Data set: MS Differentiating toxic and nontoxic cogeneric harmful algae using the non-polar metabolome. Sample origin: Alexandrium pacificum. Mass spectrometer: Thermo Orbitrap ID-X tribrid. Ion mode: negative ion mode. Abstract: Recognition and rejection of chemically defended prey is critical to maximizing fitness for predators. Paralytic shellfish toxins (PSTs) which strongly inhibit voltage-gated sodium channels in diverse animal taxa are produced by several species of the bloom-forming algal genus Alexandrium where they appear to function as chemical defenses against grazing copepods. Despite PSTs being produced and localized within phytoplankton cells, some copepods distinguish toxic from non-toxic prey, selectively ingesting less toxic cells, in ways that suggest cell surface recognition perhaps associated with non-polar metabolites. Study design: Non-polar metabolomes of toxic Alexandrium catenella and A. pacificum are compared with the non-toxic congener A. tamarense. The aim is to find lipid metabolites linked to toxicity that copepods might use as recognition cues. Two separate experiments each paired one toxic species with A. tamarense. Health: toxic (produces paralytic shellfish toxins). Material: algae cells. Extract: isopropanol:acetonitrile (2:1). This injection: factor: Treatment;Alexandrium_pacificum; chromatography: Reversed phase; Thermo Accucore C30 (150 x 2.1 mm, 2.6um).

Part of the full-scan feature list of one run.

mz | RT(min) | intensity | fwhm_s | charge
199.805 | 1.01 | 2.4e6 | 2 | -
563.318 | 1.01 | 1.7e6 | 8 | -
271.192 | 1.02 | 1.7e6 | 9 | 1
339.217 | 1.02 | 1.2e6 | 14 | -
693.458 | 1.02 | 9.0e5 | 12 | -
327.218 | 1.03 | 1.2e6 | 17 | 1
383.244 | 1.03 | 9.6e5 | 27 | -
285.207 | 1.04 | 1.3e6 | 9 | 1
353.233 | 1.04 | 9.9e5 | 13 | 1
1113.708 | 1.06 | 1.1e6 | 11 | 1
283.192 | 1.09 | 1.7e6 | 10 | 1
385.259 | 1.11 | 9.7e5 | 21 | 1
341.233 | 1.13 | 2.4e6 | 14 | 1
367.249 | 1.14 | 1.1e6 | 17 | -
297.207 | 1.16 | 1.2e6 | 18 | 1
170.833 | 1.17 | 1.4e6 | 20 | 1
168.836 | 1.17 | 8.2e5 | 22 | -
197.808 | 1.18 | 1.9e6 | 2 | -
195.811 | 1.18 | 1.5e6 | 3 | -
199.805 | 1.18 | 1.0e6 | 3 | -
431.184 | 1.19 | 9.4e5 | 9 | 1
717.334 | 1.24 | 2.2e6 | 9 | 1
399.275 | 1.24 | 9.2e5 | 24 | 1
355.249 | 1.26 | 1.2e6 | 17 | 1
1155.622 | 1.29 | 1.0e6 | 6 | 1
313.239 | 1.30 | 3.6e6 | 10 | 1
265.148 | 1.30 | 1.7e6 | 9 | 1
293.140 | 1.30 | 1.1e6 | 8 | 1
381.264 | 1.30 | 8.8e5 | 23 | 1
719.349 | 1.32 | 1.1e7 | 9 | 1
297.153 | 1.33 | 2.0e6 | 11 | 1
197.808 | 1.36 | 1.0e6 | 6 | -
327.254 | 1.37 | 1.7e6 | 10 | 1
343.249 | 1.37 | 8.2e5 | 11 | 1
311.223 | 1.38 | 1.2e6 | 25 | -
369.264 | 1.41 | 1.1e6 | 23 | -
555.280 | 1.43 | 1.2e7 | 8 | 1
479.266 | 1.43 | 2.9e6 | 13 | 1
325.238 | 1.43 | 2.1e6 | 11 | 1
321.174 | 1.48 | 1.0e6 | 8 | 1
745.365 | 1.50 | 1.7e6 | 9 | 1
311.169 | 1.52 | 6.4e6 | 10 | -
557.296 | 1.54 | 9.4e6 | 8 | 1
383.280 | 1.55 | 3.2e6 | 11 | 1
312.172 | 1.55 | 1.3e6 | 9 | -
409.296 | 1.56 | 9.3e5 | 18 | 1
506.334 | 1.57 | 4.8e6 | 8 | 1
343.227 | 1.61 | 9.6e5 | 8 | 1
421.227 | 1.65 | 2.2e6 | 9 | 1
297.244 | 1.67 | 1.6e6 | 6 | 1
662.950 | 1.69 | 9.9e5 | 5 | 1
606.364 | 1.72 | 3.3e7 | 7 | 1
583.312 | 1.72 | 3.1e6 | 7 | 1
397.296 | 1.72 | 1.8e6 | 9 | 1
441.323 | 1.72 | 1.4e6 | 21 | 1
1167.732 | 1.72 | 9.1e5 | 4 | 1
448.261 | 1.72 | 8.3e5 | 6 | 1
355.285 | 1.73 | 6.5e6 | 7 | 1
327.254 | 1.73 | 9.8e5 | 8 | 1
423.312 | 1.73 | 9.2e5 | 19 | 1
293.180 | 1.73 | 1.0e6 | 7 | 1
325.184 | 1.76 | 1.2e7 | 7 | 1
339.254 | 1.76 | 1.3e6 | 12 | 1
392.248 | 1.77 | 9.5e5 | 7 | 1
369.301 | 1.80 | 2.8e6 | 8 | 1
385.296 | 1.81 | 1.6e6 | 10 | 1
509.298 | 1.81 | 1.1e6 | 6 | 1
341.269 | 1.83 | 8.2e5 | 7 | -
367.285 | 1.84 | 3.5e6 | 6 | 1
158.975 | 1.85 | 3.2e6 | 14 | 1
555.284 | 1.85 | 2.8e6 | 6 | 1
564.375 | 1.85 | 1.4e6 | 6 | 1
707.470 | 1.85 | 1.4e6 | 4 | 1
399.312 | 1.85 | 1.2e6 | 6 | 1
437.328 | 1.85 | 8.3e5 | 9 | -
497.349 | 1.86 | 9.0e5 | 31 | -
377.200 | 1.90 | 4.9e6 | 6 | 1
295.228 | 1.90 | 2.3e6 | 4 | 1
685.179 | 1.90 | 1.8e6 | 6 | 1
353.269 | 1.90 | 1.4e6 | 14 | 1
477.126 | 1.90 | 1.1e6 | 6 | 1
339.199 | 1.94 | 5.4e6 | 8 | 1
669.184 | 1.95 | 4.3e6 | 6 | 1
341.212 | 1.95 | 2.6e6 | 4 | 1
425.327 | 1.97 | 6.4e6 | 7 | 1
367.228 | 1.97 | 2.1e6 | 4 | 1
411.312 | 1.97 | 1.6e6 | 21 | 1
451.343 | 1.98 | 1.2e6 | 9 | 1
273.187 | 1.98 | 1.1e6 | 4 | 1
534.366 | 2.01 | 7.3e7 | 5 | 1
1023.732 | 2.02 | 3.2e6 | 4 | 1
474.344 | 2.02 | 1.9e6 | 5 | 1
762.944 | 2.02 | 1.5e6 | 6 | 1
271.228 | 2.02 | 8.3e5 | 7 | 1
483.370 | 2.04 | 2.9e6 | 13 | 1
469.354 | 2.04 | 1.7e6 | 13 | -
497.386 | 2.05 | 1.4e6 | 12 | 1
339.290 | 2.07 | 2.6e6 | 5 | 1
467.338 | 2.07 | 9.9e5 | 33 | -
473.283 | 2.08 | 6.5e6 | 4 | 1
675.354 | 2.08 | 3.6e6 | 6 | 1
413.327 | 2.08 | 1.7e6 | 7 | 1
407.317 | 2.08 | 9.7e5 | 6 | 1
499.365 | 2.08 | 8.2e5 | 14 | 1
158.975 | 2.10 | 4.3e6 | 8 | -
699.195 | 2.10 | 1.9e6 | 5 | 1
611.469 | 2.10 | 9.2e5 | 3 | -
397.332 | 2.11 | 1.0e7 | 5 | 1
369.301 | 2.11 | 2.7e6 | 6 | 1
321.210 | 2.11 | 2.5e6 | 4 | 1
351.221 | 2.11 | 1.9e6 | 4 | 1
377.237 | 2.11 | 1.0e6 | 4 | 1
391.252 | 2.11 | 9.2e5 | 4 | 1
481.354 | 2.12 | 1.2e6 | 14 | 1
711.501 | 2.12 | 1.2e6 | 3 | 1
341.269 | 2.12 | 1.1e6 | 7 | 1
495.370 | 2.13 | 1.4e6 | 12 | 1
437.247 | 2.14 | 1.0e7 | 4 | 1
411.348 | 2.14 | 5.6e6 | 4 | 1
427.343 | 2.14 | 4.8e6 | 5 | 1
847.488 | 2.14 | 4.4e6 | 4 | 1
453.359 | 2.14 | 2.7e6 | 7 | 1
511.401 | 2.14 | 2.7e6 | 6 | 1
439.343 | 2.14 | 2.5e6 | 13 | 1
523.402 | 2.14 | 1.5e6 | 9 | 1
465.359 | 2.14 | 1.3e6 | 8 | 1
597.437 | 2.14 | 1.3e6 | 11 | 1
583.421 | 2.14 | 1.2e6 | 12 | 1
569.405 | 2.14 | 1.1e6 | 8 | 1
471.370 | 2.14 | 1.0e6 | 7 | 1
581.405 | 2.14 | 1.0e6 | 12 | -
427.307 | 2.14 | 9.9e5 | 6 | 1
569.442 | 2.14 | 8.9e5 | 6 | -
555.390 | 2.14 | 8.5e5 | 24 | -
653.463 | 2.14 | 8.4e5 | 9 | 1
447.276 | 2.15 | 3.2e6 | 5 | 1
539.397 | 2.15 | 1.9e6 | 9 | 1
810.536 | 2.15 | 1.7e6 | 4 | -
525.381 | 2.15 | 1.7e6 | 14 | 1
509.386 | 2.15 | 1.5e6 | 13 | 1
523.305 | 2.15 | 1.5e6 | 3 | 1
397.275 | 2.15 | 1.4e6 | 3 | 1
485.385 | 2.15 | 1.4e6 | 6 | 1
595.421 | 2.15 | 1.1e6 | 12 | -
541.412 | 2.15 | 1.1e6 | 14 | 1
609.437 | 2.15 | 9.6e5 | 7 | 1
511.365 | 2.15 | 9.5e5 | 26 | -
421.332 | 2.15 | 9.3e5 | 4 | 1
479.375 | 2.15 | 8.8e5 | 9 | 1
835.452 | 2.16 | 2.3e7 | 3 | 1
811.533 | 2.16 | 6.7e6 | 4 | 1
409.332 | 2.16 | 4.4e6 | 5 | 1
395.247 | 2.16 | 2.6e6 | 3 | 1
501.196 | 2.16 | 2.5e6 | 4 | 1
553.412 | 2.16 | 1.4e6 | 11 | 1
590.346 | 2.16 | 1.3e6 | 3 | 1
720.352 | 2.16 | 1.1e6 | 3 | 1
639.447 | 2.16 | 8.5e5 | 15 | 1
441.359 | 2.17 | 2.1e6 | 6 | 1
681.296 | 2.17 | 1.2e6 | 4 | 1
861.468 | 2.17 | 1.2e6 | 3 | 1
579.426 | 2.17 | 8.8e5 | 9 | 1
381.301 | 2.18 | 1.7e6 | 8 | 1
383.316 | 2.19 | 2.1e6 | 5 | 1
537.329 | 2.19 | 1.2e6 | 3 | 1
747.367 | 2.19 | 1.2e6 | 5 | 2
271.228 | 2.19 | 1.0e6 | 4 | 1
1007.523 | 2.20 | 3.0e6 | 6 | 1
739.431 | 2.20 | 2.4e6 | 4 | 1
725.377 | 2.20 | 1.2e6 | 3 | 2
991.528 | 2.20 | 8.3e5 | 8 | 1
849.468 | 2.20 | 5.3e6 | 4 | 1
686.427 | 2.21 | 2.3e6 | 4 | 1
170.833 | 2.21 | 1.3e6 | 7 | -
707.388 | 2.23 | 6.1e6 | 3 | 2
862.938 | 2.23 | 1.6e6 | 4 | 1
423.348 | 2.23 | 1.3e6 | 10 | -
737.415 | 2.24 | 2.1e6 | 3 | 1
377.142 | 2.24 | 1.5e6 | 3 | 1
355.285 | 2.24 | 1.1e6 | 8 | -
843.454 | 2.25 | 1.7e6 | 6 | 1
467.375 | 2.26 | 5.0e6 | 10 | 1
912.935 | 2.26 | 9.0e5 | 8 | -
914.564 | 2.27 | 2.1e6 | 3 | 1
420.289 | 2.27 | 1.0e6 | 4 | 1
430.318 | 2.28 | 1.9e6 | 3 | 1
299.259 | 2.28 | 1.5e6 | 3 | 1
395.317 | 2.29 | 1.4e6 | 10 | 1
1035.554 | 2.30 | 2.6e6 | 6 | 1
845.470 | 2.30 | 2.5e6 | 6 | 1
525.417 | 2.31 | 2.3e6 | 8 | 1
343.285 | 2.31 | 8.3e5 | 6 | 1
562.395 | 2.31 | 7.0e6 | 4 | 1
655.338 | 2.31 | 8.3e5 | 3 | 1
875.520 | 2.32 | 4.7e6 | 4 | 1
327.233 | 2.32 | 3.5e6 | 3 | 1
427.158 | 2.32 | 2.2e6 | 3 | 1
807.451 | 2.32 | 1.7e6 | 4 | 1
437.364 | 2.32 | 1.1e6 | 11 | 1
863.483 | 2.33 | 2.9e7 | 3 | 1
